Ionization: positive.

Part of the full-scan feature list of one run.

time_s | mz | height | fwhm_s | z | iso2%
975 | 506.467 | 1.9e1 | 4 | - | -
975 | 184.989 | 4.3e1 | 5 | - | -
975 | 695.658 | 2.3e1 | 5 | - | -
975 | 612.635 | 1.9e1 | 3 | - | -
975 | 519.460 | 1.8e1 | 3 | - | -
975 | 507.467 | 1.7e1 | 8 | - | -
976 | 406.329 | 5.5e1 | 6 | - | -
976 | 588.549 | 4.2e1 | 17 | - | -
976 | 401.291 | 3.2e1 | 8 | - | -
976 | 623.626 | 2.6e1 | 4 | - | -
976 | 712.668 | 2.1e1 | 5 | - | -
976 | 487.363 | 1.9e1 | 7 | - | -
976 | 618.582 | 5.3e1 | 11 | - | -
976 | 574.528 | 4.0e1 | 7 | - | -
976 | 663.656 | 3.1e1 | 5 | - | -
976 | 672.621 | 3.0e1 | 3 | - | -
976 | 678.691 | 2.7e1 | 3 | - | -
976 | 555.577 | 1.9e1 | 4 | - | -
976 | 339.346 | 1.9e1 | 3 | - | -
976 | 535.487 | 1.9e1 | 4 | - | -
976 | 584.484 | 1.5e1 | 5 | - | -
977 | 628.581 | 3.0e1 | 8 | - | -
977 | 534.494 | 2.9e1 | 5 | - | -
977 | 399.297 | 2.4e1 | 4 | - | -
977 | 438.377 | 1.7e1 | 5 | - | -
977 | 552.535 | 6.4e1 | 4 | - | -
977 | 622.616 | 5.6e1 | 13 | - | -
977 | 632.604 | 5.5e1 | 26 | - | -
977 | 624.637 | 4.4e1 | 11 | - | -
977 | 512.510 | 3.4e1 | 4 | - | -
977 | 544.493 | 1.6e1 | 5 | - | -
977 | 492.448 | 1.4e1 | 5 | - | -
977 | 732.712 | 1.2e1 | 5 | - | -
978 | 602.555 | 4.9e1 | 16 | - | -
978 | 633.147 | 3.4e1 | 3 | - | -
978 | 511.503 | 1.7e1 | 3 | - | -
978 | 604.572 | 5.6e1 | 26 | - | -
978 | 636.627 | 5.5e1 | 16 | - | -
978 | 524.517 | 4.9e1 | 6 | - | -
978 | 645.605 | 2.9e1 | 5 | - | -
978 | 170.096 | 2.0e1 | 10 | - | -
979 | 554.567 | 4.5e1 | 6 | - | -
979 | 556.572 | 2.5e1 | 4 | - | -
979 | 716.691 | 1.3e1 | 5 | - | -
979 | 538.534 | 6.0e1 | 5 | - | -
979 | 551.525 | 3.8e1 | 9 | - | -
979 | 603.551 | 3.6e1 | 12 | - | -
979 | 548.512 | 3.2e1 | 3 | - | -
979 | 589.546 | 3.1e1 | 5 | - | -
979 | 526.535 | 3.0e1 | 3 | - | -
979 | 686.664 | 2.9e1 | 4 | - | -
979 | 243.890 | 2.6e1 | 10 | - | -
979 | 535.496 | 2.3e1 | 4 | - | -
979 | 223.992 | 2.1e1 | 6 | - | -
979 | 217.104 | 2.1e1 | 8 | - | -
979 | 627.555 | 2.0e1 | 12 | - | -
979 | 597.601 | 1.9e1 | 10 | - | -
980 | 146.984 | 4.2e1 | 9 | - | -
980 | 623.614 | 3.9e1 | 4 | - | -
980 | 670.620 | 2.4e1 | 8 | - | -
980 | 341.265 | 1.9e1 | 4 | - | -
980 | 677.499 | 1.4e1 | 3 | - | -
980 | 550.526 | 6.4e1 | 12 | - | -
980 | 552.546 | 6.3e1 | 17 | - | -
980 | 568.576 | 5.2e1 | 10 | - | -
980 | 581.576 | 4.3e1 | 8 | - | -
980 | 553.553 | 3.8e1 | 15 | - | -
980 | 498.499 | 2.5e1 | 5 | - | -
980 | 715.191 | 2.4e1 | 4 | - | -
980 | 443.335 | 2.3e1 | 3 | - | -
980 | 391.297 | 1.8e1 | 4 | - | -
980 | 514.521 | 1.5e1 | 3 | - | -
980 | 673.650 | 1.4e1 | 5 | - | -
981 | 590.556 | 6.2e1 | 34 | - | -
981 | 650.647 | 5.4e1 | 7 | - | -
981 | 582.589 | 5.0e1 | 11 | - | -
981 | 676.662 | 3.9e1 | 13 | - | -
981 | 666.671 | 3.6e1 | 4 | - | -
981 | 678.686 | 2.9e1 | 5 | - | -
981 | 473.334 | 2.0e1 | 5 | - | -
981 | 592.572 | 7.0e1 | 16 | - | -
981 | 664.674 | 3.5e1 | 4 | - | -
981 | 549.504 | 3.3e1 | 9 | - | -
981 | 484.483 | 1.7e1 | 5 | - | -
982 | 624.626 | 4.8e1 | 7 | - | -
982 | 662.658 | 4.3e1 | 4 | - | -
982 | 540.539 | 4.2e1 | 4 | - | -
982 | 182.190 | 4.2e1 | 8 | - | -
982 | 510.491 | 3.3e1 | 3 | - | -
982 | 103.959 | 3.0e1 | 11 | - | -
982 | 529.408 | 1.7e1 | 4 | - | -
982 | 147.933 | 1.3e1 | 5 | - | -
982 | 604.580 | 6.1e1 | 7 | - | -
982 | 652.655 | 4.2e1 | 3 | - | -
982 | 688.648 | 2.7e1 | 6 | - | -
982 | 718.707 | 1.9e1 | 4 | - | -
983 | 655.580 | 2.0e1 | 5 | - | -
983 | 608.606 | 6.0e1 | 21 | - | -
983 | 555.567 | 2.4e1 | 7 | - | -
983 | 113.015 | 1.3e1 | 7 | - | -
984 | 596.603 | 5.2e1 | 8 | - | -
984 | 618.593 | 4.9e1 | 3 | - | -
984 | 517.411 | 2.7e1 | 3 | - | -
984 | 313.246 | 2.6e1 | 4 | - | -
984 | 583.590 | 2.2e1 | 4 | - | -
984 | 493.450 | 1.4e1 | 3 | - | -
984 | 578.561 | 6.5e1 | 13 | - | -
984 | 536.519 | 4.2e1 | 5 | - | -
984 | 548.511 | 4.0e1 | 3 | - | -
984 | 539.531 | 3.5e1 | 4 | - | -
984 | 572.495 | 3.1e1 | 3 | - | -
984 | 519.454 | 2.1e1 | 4 | - | -
984 | 473.355 | 1.8e1 | 2 | - | -
984 | 881.610 | 1.6e1 | 4 | - | -
985 | 565.548 | 3.9e1 | 8 | - | -
985 | 688.670 | 3.0e1 | 7 | - | -
985 | 508.479 | 3.0e1 | 3 | - | -
985 | 522.503 | 2.8e1 | 6 | - | -
985 | 111.519 | 1.5e1 | 11 | - | -
986 | 636.638 | 5.4e1 | 6 | - | -
986 | 593.581 | 4.6e1 | 4 | - | -
986 | 637.632 | 3.4e1 | 3 | - | -
986 | 443.321 | 2.7e1 | 5 | - | -
986 | 747.547 | 1.5e1 | 7 | - | -
986 | 715.181 | 1.3e1 | 4 | - | -
986 | 538.526 | 5.9e1 | 5 | - | -
986 | 646.611 | 5.1e1 | 10 | - | -
986 | 658.622 | 4.1e1 | 6 | - | -
986 | 589.533 | 3.2e1 | 7 | - | -
986 | 623.616 | 3.1e1 | 7 | - | -
986 | 143.959 | 2.7e1 | 12 | - | -
986 | 547.496 | 2.2e1 | 8 | - | -
986 | 483.460 | 1.4e1 | 5 | - | -
987 | 577.538 | 4.3e1 | 19 | - | -
987 | 273.173 | 2.1e1 | 12 | - | -
987 | 588.537 | 4.1e1 | 6 | - | -
987 | 445.308 | 3.7e1 | 5 | - | -
987 | 619.596 | 3.1e1 | 5 | - | -
987 | 539.521 | 3.1e1 | 5 | - | -
987 | 837.586 | 2.4e1 | 4 | 1 | -
987 | 700.670 | 2.4e1 | 6 | - | -
987 | 512.402 | 1.9e1 | 5 | - | -
987 | 480.435 | 1.5e1 | 8 | - | -
988 | 607.586 | 3.8e1 | 11 | - | -
988 | 628.569 | 3.3e1 | 9 | - | -
988 | 509.473 | 1.8e1 | 4 | - | -
988 | 145.958 | 1.6e1 | 4 | - | -
988 | 703.516 | 1.5e1 | 5 | - | -
988 | 674.647 | 4.2e1 | 4 | - | -
988 | 595.595 | 3.5e1 | 5 | - | -
988 | 537.509 | 2.6e1 | 10 | - | -
988 | 102.127 | 2.5e1 | 15 | - | -
988 | 511.505 | 1.5e1 | 4 | - | -
988 | 839.533 | 1.4e1 | 4 | - | -
989 | 620.607 | 6.7e1 | 22 | - | -
989 | 566.560 | 6.6e1 | 17 | - | -
989 | 618.588 | 5.9e1 | 19 | - | -
989 | 617.564 | 2.9e1 | 6 | - | -
989 | 675.642 | 2.5e1 | 3 | - | -
989 | 576.541 | 6.4e1 | 29 | - | -
989 | 610.620 | 4.6e1 | 6 | - | -
989 | 616.576 | 4.0e1 | 7 | - | -
989 | 664.666 | 4.0e1 | 4 | - | -
989 | 666.668 | 3.4e1 | 6 | - | -
989 | 534.499 | 3.4e1 | 6 | - | -
989 | 704.698 | 2.2e1 | 6 | - | -
989 | 261.133 | 1.6e1 | 5 | - | -
989 | 505.443 | 1.6e1 | 10 | - | -
990 | 146.980 | 3.8e1 | 10 | - | -
990 | 526.528 | 2.9e1 | 3 | - | -
990 | 629.566 | 2.7e1 | 7 | - | -
990 | 105.957 | 1.4e1 | 4 | - | -
990 | 186.981 | 1.4e1 | 4 | - | -
990 | 182.192 | 4.5e1 | 3 | - | -
990 | 593.574 | 4.2e1 | 13 | - | -
990 | 588.546 | 4.0e1 | 3 | - | -
990 | 670.602 | 2.9e1 | 11 | - | -
990 | 561.506 | 2.8e1 | 3 | - | -
990 | 391.285 | 2.1e1 | 4 | - | -
990 | 501.374 | 1.4e1 | 5 | - | -
991 | 646.618 | 3.8e1 | 4 | - | -
991 | 549.508 | 2.3e1 | 5 | - | -
991 | 586.538 | 2.1e1 | 3 | - | -
991 | 701.551 | 2.0e1 | 4 | - | -
991 | 545.446 | 1.9e1 | 3 | - | -
991 | 339.345 | 1.8e1 | 4 | - | -
991 | 708.510 | 1.5e1 | 5 | - | -
991 | 401.288 | 4.3e1 | 9 | - | -
991 | 728.662 | 2.4e1 | 4 | 1 | -
991 | 484.370 | 1.6e1 | 3 | - | -
992 | 581.577 | 4.0e1 | 4 | - | -
992 | 567.566 | 3.1e1 | 6 | - | -
992 | 700.685 | 2.2e1 | 5 | - | -
992 | 562.530 | 4.2e1 | 9 | - | -
992 | 676.671 | 3.6e1 | 5 | - | -
992 | 510.490 | 2.9e1 | 9 | - | -
992 | 522.498 | 2.8e1 | 3 | - | -
992 | 543.439 | 2.2e1 | 3 | - | -
993 | 112.017 | 3.5e1 | 5 | - | -
993 | 548.509 | 3.4e1 | 6 | - | -
993 | 553.548 | 3.2e1 | 6 | - | -
993 | 705.517 | 3.0e1 | 4 | - | -
993 | 103.957 | 2.5e1 | 9 | - | -
993 | 380.340 | 1.7e1 | 8 | - | -
993 | 746.571 | 1.4e1 | 2 | - | -
993 | 556.449 | 1.4e1 | 4 | - | -
993 | 578.551 | 6.1e1 | 5 | - | -
993 | 565.541 | 3.8e1 | 13 | - | -
993 | 690.673 | 3.4e1 | 4 | - | -
993 | 560.511 | 3.3e1 | 13 | - | -
994 | 596.609 | 5.8e1 | 3 | - | -
994 | 603.555 | 3.4e1 | 7 | - | -
994 | 663.459 | 2.9e1 | 6 | - | -
994 | 693.460 | 2.9e1 | 5 | - | -
994 | 642.599 | 2.7e1 | 5 | - | -
994 | 487.344 | 2.4e1 | 8 | - | -
994 | 523.489 | 1.9e1 | 5 | - | -
994 | 684.627 | 1.9e1 | 6 | - | -
994 | 677.675 | 1.5e1 | 6 | - | -
994 | 492.443 | 1.5e1 | 8 | - | -
994 | 607.593 | 4.1e1 | 5 | - | -
994 | 572.508 | 2.3e1 | 5 | - | -
994 | 184.983 | 2.1e1 | 6 | - | -
994 | 573.497 | 2.1e1 | 3 | - | -
994 | 720.743 | 1.6e1 | 3 | - | -
994 | 742.714 | 1.6e1 | 5 | - | -
994 | 105.952 | 1.4e1 | 6 | - | -
995 | 550.534 | 5.2e1 | 6 | - | -
995 | 575.509 | 3.3e1 | 6 | - | -
995 | 651.651 | 2.2e1 | 6 | - | -
995 | 583.580 | 2.1e1 | 5 | - | -
995 | 732.708 | 1.8e1 | 5 | - | -
995 | 261.131 | 1.6e1 | 6 | - | -
995 | 584.486 | 1.6e1 | 4 | - | -
995 | 498.413 | 1.5e1 | 3 | - | -
995 | 591.381 | 1.4e1 | 4 | - | -
996 | 564.540 | 5.2e1 | 9 | - | -
996 | 636.621 | 4.8e1 | 3 | - | -
996 | 406.328 | 4.4e1 | 14 | - | -
996 | 652.651 | 4.1e1 | 3 | - | -
996 | 588.550 | 3.8e1 | 3 | - | -
996 | 511.494 | 2.1e1 | 8 | - | -
996 | 646.610 | 4.5e1 | 14 | - | -
996 | 605.571 | 3.5e1 | 4 | - | -
996 | 688.654 | 3.0e1 | 7 | - | -
996 | 112.088 | 2.7e1 | 21 | - | -
996 | 670.619 | 2.5e1 | 4 | - | -
997 | 706.707 | 2.0e1 | 7 | - | -
997 | 708.495 | 1.9e1 | 4 | - | -
997 | 712.653 | 1.7e1 | 5 | - | -
997 | 606.580 | 5.8e1 | 3 | - | -
997 | 630.581 | 4.8e1 | 7 | - | -
997 | 538.523 | 4.6e1 | 10 | - | -
997 | 610.611 | 4.6e1 | 4 | - | -
997 | 536.504 | 3.9e1 | 7 | - | -
997 | 146.983 | 3.7e1 | 13 | - | -
997 | 574.522 | 3.4e1 | 14 | - | -
997 | 498.490 | 2.4e1 | 5 | - | -
997 | 663.668 | 2.0e1 | 5 | - | -
998 | 182.190 | 4.9e1 | 23 | - | -
998 | 401.283 | 3.8e1 | 10 | - | -
998 | 600.541 | 3.4e1 | 4 | - | -
998 | 103.960 | 2.7e1 | 6 | - | -
998 | 489.341 | 2.4e1 | 7 | - | -
998 | 641.554 | 2.1e1 | 4 | - | -
998 | 505.435 | 2.0e1 | 6 | - | -
998 | 528.536 | 1.6e1 | 3 | - | -
998 | 582.588 | 6.4e1 | 16 | - | -
998 | 580.566 | 6.0e1 | 4 | - | -
998 | 637.615 | 3.6e1 | 3 | - | -
998 | 638.654 | 2.9e1 | 3 | - | -
998 | 112.019 | 2.3e1 | 8 | - | -
998 | 599.518 | 2.2e1 | 8 | - | -
998 | 597.608 | 2.2e1 | 10 | - | -
998 | 184.988 | 1.8e1 | 7 | - | -
999 | 564.550 | 5.9e1 | 4 | - | -
999 | 650.653 | 4.2e1 | 5 | - | -
999 | 551.527 | 3.2e1 | 6 | - | -
999 | 628.575 | 2.9e1 | 4 | - | -
999 | 604.568 | 6.3e1 | 8 | - | -
999 | 608.596 | 5.8e1 | 4 | - | -
999 | 540.540 | 4.6e1 | 14 | - | -
999 | 524.496 | 4.1e1 | 4 | - | -
999 | 581.568 | 4.1e1 | 3 | - | -
999 | 647.607 | 2.8e1 | 7 | - | -
999 | 570.590 | 2.1e1 | 4 | - | -
999 | 718.719 | 1.8e1 | 6 | - | -
999 | 102.077 | 1.8e1 | 7 | - | -
1000 | 595.598 | 3.8e1 | 6 | - | -
1000 | 644.606 | 3.3e1 | 5 | - | -
1000 | 445.318 | 3.0e1 | 5 | - | -
1000 | 702.663 | 2.6e1 | 6 | - | -
1000 | 584.618 | 1.8e1 | 5 | - | -
1000 | 471.350 | 1.5e1 | 3 | - | -
1000 | 610.621 | 4.2e1 | 5 | - | -
1000 | 692.698 | 2.8e1 | 4 | - | -
1000 | 371.267 | 2.5e1 | 6 | - | -
1000 | 635.416 | 1.6e1 | 7 | - | -
1001 | 606.596 | 6.5e1 | 4 | - | -
1001 | 521.472 | 1.9e1 | 2 | - | -
1001 | 493.445 | 1.3e1 | 5 | - | -
1001 | 649.628 | 2.8e1 | 6 | - | -
1001 | 613.534 | 2.1e1 | 4 | - | -
1002 | 443.328 | 3.1e1 | 7 | - | -
1002 | 520.477 | 2.9e1 | 5 | - | -
1002 | 637.649 | 2.6e1 | 6 | - | -
1002 | 653.652 | 1.7e1 | 5 | - | -
1002 | 124.086 | 1.5e1 | 13 | - | -
1002 | 167.035 | 4.9e1 | 4 | - | -
1003 | 634.613 | 4.3e1 | 3 | - | -
1003 | 524.503 | 4.0e1 | 5 | - | -
1003 | 261.150 | 3.4e1 | 3 | - | -
1003 | 569.586 | 2.0e1 | 6 | - | -
1003 | 436.346 | 4.6e1 | 4 | - | -
1003 | 609.612 | 2.3e1 | 4 | - | -
1003 | 686.644 | 2.0e1 | 4 | - | -
1003 | 677.662 | 2.0e1 | 5 | - | -
1004 | 678.676 | 2.8e1 | 4 | - | -
1004 | 539.531 | 2.3e1 | 11 | - | -
1004 | 764.534 | 2.1e1 | 6 | - | -
1004 | 716.700 | 2.0e1 | 6 | - | -
1005 | 146.980 | 3.2e1 | 6 | - | -
1005 | 619.590 | 3.2e1 | 6 | - | -
1005 | 675.650 | 1.7e1 | 5 | - | -
1005 | 638.227 | 1.6e1 | 7 | - | -
1005 | 518.471 | 1.5e1 | 4 | - | -
1005 | 524.517 | 4.7e1 | 6 | - | -
1005 | 554.565 | 4.2e1 | 5 | - | -
1005 | 676.662 | 4.1e1 | 6 | - | -
1005 | 399.310 | 2.9e1 | 7 | - | -
1005 | 341.262 | 2.1e1 | 6 | - | -
1005 | 542.563 | 1.6e1 | 6 | - | -
1006 | 608.609 | 6.5e1 | 18 | - | -
1006 | 611.188 | 5.7e1 | 6 | - | -
1006 | 538.523 | 4.4e1 | 5 | - | -
1006 | 579.558 | 3.6e1 | 3 | - | -
1006 | 663.463 | 2.8e1 | 8 | - | -
1006 | 129.988 | 1.8e1 | 7 | - | -
1006 | 630.596 | 4.1e1 | 6 | - | -
1006 | 612.181 | 3.6e1 | 9 | - | -
1006 | 676.674 | 2.8e1 | 5 | - | -
1006 | 716.690 | 2.8e1 | 4 | - | -
1006 | 626.197 | 2.1e1 | 5 | - | -
1006 | 512.519 | 2.0e1 | 4 | - | -
1006 | 763.506 | 1.8e1 | 6 | - | -
1006 | 714.679 | 1.8e1 | 6 | - | -
1007 | 522.500 | 3.3e1 | 9 | - | -
1007 | 691.685 | 3.2e1 | 3 | - | -
1007 | 644.597 | 3.2e1 | 7 | - | -
1007 | 719.535 | 1.9e1 | 4 | - | -
1007 | 112.087 | 1.9e1 | 4 | - | -
1007 | 550.528 | 4.5e1 | 11 | - | -
1007 | 658.613 | 4.4e1 | 4 | - | -
1007 | 624.199 | 4.3e1 | 7 | - | -
1007 | 571.488 | 2.4e1 | 7 | - | -
1007 | 684.622 | 2.3e1 | 5 | - | -
1007 | 525.506 | 2.2e1 | 5 | - | -
1007 | 506.464 | 2.0e1 | 4 | - | -
1007 | 498.498 | 2.0e1 | 6 | - | -
1008 | 650.651 | 4.8e1 | 5 | - | -
1008 | 575.532 | 2.8e1 | 3 | - | -
1008 | 598.510 | 2.7e1 | 5 | - | -
1008 | 706.693 | 2.5e1 | 5 | - | -
1008 | 528.555 | 1.6e1 | 5 | - | -
1008 | 513.407 | 1.5e1 | 8 | - | -
1008 | 632.603 | 5.3e1 | 14 | - | -
1008 | 591.558 | 4.3e1 | 14 | - | -
1008 | 588.545 | 3.7e1 | 8 | - | -
1008 | 621.603 | 3.1e1 | 12 | - | -
1008 | 742.647 | 1.6e1 | 4 | - | -
1009 | 615.550 | 3.4e1 | 6 | - | -
1009 | 534.497 | 3.2e1 | 12 | - | -
1009 | 562.521 | 4.7e1 | 9 | - | -
1009 | 601.527 | 2.8e1 | 6 | - | -
1009 | 587.505 | 2.6e1 | 6 | - | -
1009 | 103.956 | 2.5e1 | 16 | - | -
1010 | 618.589 | 6.0e1 | 7 | - | -
1010 | 577.540 | 3.8e1 | 7 | - | -
1010 | 549.506 | 3.8e1 | 14 | - | -
1010 | 642.585 | 3.4e1 | 13 | - | -
1010 | 565.546 | 3.3e1 | 4 | - | -
1010 | 637.621 | 3.1e1 | 5 | - | -
1010 | 614.561 | 2.8e1 | 4 | - | -
1010 | 493.447 | 1.7e1 | 4 | - | -
1010 | 606.592 | 6.5e1 | 6 | - | -
1010 | 586.529 | 3.3e1 | 4 | - | -
1010 | 385.285 | 3.0e1 | 3 | - | -
1010 | 514.524 | 1.9e1 | 4 | - | -
1010 | 583.465 | 1.6e1 | 6 | - | -
1011 | 636.632 | 5.6e1 | 12 | - | -
1011 | 554.554 | 5.1e1 | 10 | - | -
1011 | 561.499 | 3.5e1 | 14 | - | -
1011 | 584.600 | 2.4e1 | 10 | - | -
1011 | 612.537 | 2.3e1 | 7 | - | -
1011 | 731.559 | 1.6e1 | 5 | - | -
1011 | 726.699 | 1.4e1 | 5 | - | -
1011 | 548.515 | 4.3e1 | 5 | - | -
1011 | 678.671 | 3.9e1 | 7 | - | -
1011 | 146.980 | 3.7e1 | 9 | - | -
1011 | 560.511 | 3.5e1 | 4 | - | -
